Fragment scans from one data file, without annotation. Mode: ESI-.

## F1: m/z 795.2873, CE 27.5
mz = np.array([59.0138, 61.9883, 71.0139, 83.0139, 89.0245, 97.0296, 109.0294, 121.0297, 122.0373, 123.0089, 123.0453, 124.0168, 125.0245, 126.0281, 137.0245, 149.0246, 151.0403, 159.0453, 165.0193, 169.0143, 170.0174, 193.0145, 205.0505, 209.1181, 479.2298, 491.2307, 625.2645, 643.2758, 644.2792, 795.2859])
intensity = np.array([5, 4, 4, 2, 2, 3, 3, 2, 3, 2, 3, 4, 64, 2, 8, 3, 3, 2, 13, 100, 4, 3, 3, 6, 3, 3, 9, 26, 6, 14])

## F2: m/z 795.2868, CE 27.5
mz = np.array([59.0138, 61.9883, 71.0137, 89.0244, 97.0295, 101.0244, 109.0295, 122.0374, 123.0453, 124.0167, 125.0244, 126.0276, 137.0244, 145.0292, 151.0400, 165.0193, 169.0142, 170.0175, 193.0147, 203.0709, 205.0503, 209.1186, 479.2288, 491.2269, 625.2652, 643.2754, 644.2795, 795.2864])
intensity = np.array([4, 4, 3, 2, 3, 2, 4, 3, 3, 3, 60, 2, 8, 2, 2, 11, 100, 4, 3, 2, 3, 2, 2, 3, 8, 21, 5, 12])

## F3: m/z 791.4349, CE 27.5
mz = np.array([61.9883, 78.9591, 121.9543, 152.9960, 185.1176, 199.1332, 211.1338, 227.1287, 253.0934, 275.2007, 291.1958, 292.2013, 293.2111, 401.7307, 447.2221, 723.4265, 791.4388])
intensity = np.array([100, 32, 9, 9, 11, 17, 67, 21, 19, 11, 63, 10, 68, 10, 16, 12, 47])

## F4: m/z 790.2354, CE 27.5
mz = np.array([61.9883])
intensity = np.array([100])

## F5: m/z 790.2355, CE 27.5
mz = np.array([61.9883, 727.2390])
intensity = np.array([100, 2])

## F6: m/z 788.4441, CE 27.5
mz = np.array([61.9883])
intensity = np.array([100])

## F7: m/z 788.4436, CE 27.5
mz = np.array([61.9883])
intensity = np.array([100])

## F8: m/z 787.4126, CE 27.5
mz = np.array([59.0137, 61.9883, 71.0139, 80.9169, 85.0295, 96.9601, 101.0246, 169.1231, 171.1028, 197.1185, 201.1136, 207.1031, 209.1184, 223.0982, 225.1131, 253.0938, 307.1924, 325.2016, 327.2175, 787.4129])
intensity = np.array([4, 100, 3, 7, 2, 7, 2, 3, 15, 7, 3, 3, 8, 2, 4, 3, 2, 3, 7, 12])

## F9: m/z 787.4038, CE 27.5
mz = np.array([59.0138, 61.0623, 61.9883, 71.0138, 89.0247, 111.0818, 161.0457, 167.1067, 189.9309, 195.1388, 205.1232, 221.1176, 223.1338, 224.1371, 235.0829, 239.1292, 243.0400, 253.0928, 291.1964, 292.2002, 293.2122, 377.0201, 459.2232, 518.0355, 527.2740, 554.5561, 701.3270])
intensity = np.array([4, 2, 33, 5, 3, 5, 2, 3, 3, 7, 9, 5, 100, 9, 5, 3, 2, 17, 96, 11, 10, 3, 6, 2, 3, 2, 5])

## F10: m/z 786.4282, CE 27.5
mz = np.array([61.9883])
intensity = np.array([100])

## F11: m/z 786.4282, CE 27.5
mz = np.array([61.9883])
intensity = np.array([100])

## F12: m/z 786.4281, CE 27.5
mz = np.array([61.9883, 183.1390, 277.2170, 723.4318, 724.4365])
intensity = np.array([100, 12, 15, 22, 6])

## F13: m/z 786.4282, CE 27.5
mz = np.array([61.9883])
intensity = np.array([100])

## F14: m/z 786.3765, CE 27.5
mz = np.array([61.9883])
intensity = np.array([100])

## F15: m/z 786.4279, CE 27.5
mz = np.array([61.9883])
intensity = np.array([100])

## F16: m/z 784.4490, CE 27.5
mz = np.array([61.9883])
intensity = np.array([100])

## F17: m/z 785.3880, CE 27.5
mz = np.array([59.0137, 61.9883, 70.9278, 71.0137, 78.9589, 89.0242, 171.1023, 183.1391, 199.1342, 207.1021, 209.1178, 211.1343, 215.1281, 223.1340, 225.1131, 253.0922, 293.2115, 307.1917, 323.2585, 341.2321])
intensity = np.array([3, 100, 4, 3, 6, 2, 5, 2, 3, 5, 5, 2, 2, 4, 4, 5, 4, 4, 2, 5])

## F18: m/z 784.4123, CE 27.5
mz = np.array([61.9883])
intensity = np.array([100])

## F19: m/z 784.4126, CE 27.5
mz = np.array([61.9883])
intensity = np.array([100])

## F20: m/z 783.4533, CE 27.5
mz = np.array([59.0137, 61.9883, 71.0138, 89.0243, 101.0244, 183.1388, 195.1390, 211.1338, 212.1374, 223.1333, 235.0822, 253.0929, 275.2011, 293.2122, 294.2157, 447.2231, 529.3027])
intensity = np.array([9, 19, 3, 3, 3, 6, 6, 100, 8, 3, 3, 15, 6, 67, 7, 9, 2])

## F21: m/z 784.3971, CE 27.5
mz = np.array([61.9883])
intensity = np.array([100])

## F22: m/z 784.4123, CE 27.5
mz = np.array([61.9883, 277.2173])
intensity = np.array([100, 3])

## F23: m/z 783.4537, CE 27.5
mz = np.array([59.0137, 61.9883, 71.0138, 78.9591, 80.9652, 83.0503, 87.0086, 101.0243, 161.0454, 163.1123, 165.1275, 169.1231, 185.1180, 199.1341, 209.1181, 210.1212, 227.1292, 235.0820, 253.0936, 277.2171, 278.2210, 291.1969, 293.2135, 445.2093, 459.7315])
intensity = np.array([14, 73, 4, 3, 4, 3, 3, 5, 2, 2, 2, 5, 8, 15, 55, 5, 17, 5, 9, 100, 13, 2, 2, 3, 2])

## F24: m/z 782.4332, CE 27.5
mz = np.array([61.9883])
intensity = np.array([100])

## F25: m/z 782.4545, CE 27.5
mz = np.array([61.9883, 80.9651, 277.2169])
intensity = np.array([100, 4, 3])

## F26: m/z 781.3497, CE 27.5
mz = np.array([60.9930, 61.9883, 88.0039, 88.9880, 89.0243, 209.1185, 211.1340])
intensity = np.array([17, 82, 2, 100, 6, 4, 2])

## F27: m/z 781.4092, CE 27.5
mz = np.array([61.9883, 71.0137, 78.9590, 78.9859, 79.9573, 80.9651, 81.0343, 83.0501, 94.9809, 96.9695, 106.9808, 134.9753, 148.9911, 152.9856, 152.9967, 163.1120, 164.9862, 209.1181, 210.1215, 223.0010, 225.0075, 227.1281, 241.0119, 255.2329, 256.2360, 363.1205, 781.4080])
intensity = np.array([95, 5, 39, 4, 11, 47, 2, 4, 12, 9, 3, 4, 3, 3, 6, 3, 9, 30, 2, 2, 15, 7, 17, 23, 3, 2, 100])

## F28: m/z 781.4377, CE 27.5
mz = np.array([59.0139, 61.9883, 71.0139, 78.9590, 80.9654, 89.0248, 101.0244, 177.1283, 195.1389, 203.1083, 209.1183, 210.1221, 235.0818, 239.1306, 253.0929, 261.9076, 275.2012, 277.2166, 279.2361, 291.1967, 293.2123, 294.2155, 306.3042, 338.2582])
intensity = np.array([12, 46, 4, 5, 9, 3, 4, 4, 8, 4, 100, 9, 9, 3, 15, 3, 8, 4, 3, 7, 69, 8, 3, 3])

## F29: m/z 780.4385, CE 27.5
mz = np.array([61.9883])
intensity = np.array([100])

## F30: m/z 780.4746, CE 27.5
mz = np.array([61.9883])
intensity = np.array([100])

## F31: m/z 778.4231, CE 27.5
mz = np.array([61.9883])
intensity = np.array([100])

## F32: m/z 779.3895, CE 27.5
mz = np.array([61.9883, 71.0138, 73.0294, 78.9590, 78.9859, 79.9574, 80.9651, 85.0295, 87.0086, 94.9808, 96.9600, 96.9694, 97.0293, 101.0244, 106.9809, 122.9757, 125.0242, 134.9758, 136.9914, 148.9909, 152.9857, 152.9962, 164.9863, 181.1229, 197.1186, 206.9958, 207.1025, 223.1338, 225.0072, 225.1134, 241.0114, 251.2001, 255.2327, 277.2156, 523.1484, 779.3901])
intensity = np.array([25, 10, 2, 12, 6, 12, 80, 2, 3, 22, 2, 2, 2, 3, 3, 4, 4, 7, 3, 7, 6, 2, 14, 2, 7, 4, 7, 3, 26, 8, 5, 2, 15, 3, 2, 100])

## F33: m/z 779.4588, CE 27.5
mz = np.array([59.0138, 61.9883, 71.0138, 80.9651, 89.0244, 101.0242, 167.1077, 179.1442, 195.1389, 205.1234, 223.1338, 224.1371, 235.0821, 253.0928, 277.2170, 278.2205, 441.2137, 459.2229])
intensity = np.array([17, 31, 3, 2, 2, 3, 3, 3, 10, 9, 100, 8, 3, 7, 59, 6, 2, 13])

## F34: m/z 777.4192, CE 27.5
mz = np.array([59.0138, 69.0346, 71.0137, 78.9591, 79.9573, 80.9651, 94.9807, 96.9696, 122.9756, 152.9960, 164.9859, 167.1078, 179.1440, 195.1389, 196.8943, 205.1234, 223.0005, 223.1336, 224.1362, 225.0068, 240.9874, 241.0119, 255.2327, 256.2352, 259.0220, 297.0375, 391.2244, 521.1768, 553.2822, 777.4166])
intensity = np.array([2, 2, 2, 68, 2, 14, 3, 17, 1, 17, 2, 3, 2, 9, 2, 6, 5, 29, 2, 3, 2, 28, 46, 4, 2, 2, 5, 1, 5, 100])

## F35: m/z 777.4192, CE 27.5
mz = np.array([59.0138, 69.0347, 70.9670, 78.9591, 79.9572, 80.9652, 94.9809, 96.9697, 152.9960, 167.1075, 179.1442, 195.1397, 205.1237, 217.0034, 223.0015, 223.1338, 241.0117, 255.2328, 256.2365, 293.2124, 311.2219, 391.2279, 521.1787, 553.2764])
intensity = np.array([4, 2, 3, 95, 3, 8, 2, 20, 33, 4, 2, 10, 7, 2, 9, 37, 38, 100, 9, 4, 6, 8, 3, 7])

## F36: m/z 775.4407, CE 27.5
mz = np.array([61.9883, 66.9698, 78.9590, 103.1288, 124.8787, 128.1654, 139.8613, 204.1550, 211.1339, 223.0969, 255.2325, 256.2346, 277.2175, 555.2234, 604.1423, 770.7969])
intensity = np.array([100, 2, 6, 2, 2, 2, 2, 2, 10, 2, 10, 3, 3, 3, 2, 2])

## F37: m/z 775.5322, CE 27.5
mz = np.array([61.9883])
intensity = np.array([100])

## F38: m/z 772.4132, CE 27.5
mz = np.array([61.9883])
intensity = np.array([100])

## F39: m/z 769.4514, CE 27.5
mz = np.array([56.0101, 61.9883, 63.9925, 78.9590, 78.9848, 80.9652, 94.9623, 110.9853, 168.1028, 209.1181, 223.1335, 255.2330, 291.1959, 293.2127])
intensity = np.array([5, 100, 5, 18, 5, 6, 4, 11, 5, 17, 7, 22, 20, 11])

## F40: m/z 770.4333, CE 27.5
mz = np.array([61.9883])
intensity = np.array([100])

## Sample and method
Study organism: Saraca dives
Acquired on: Q Exactive
Data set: Reference metabolome of Saraca dives, several tissues, redundant spectra removed
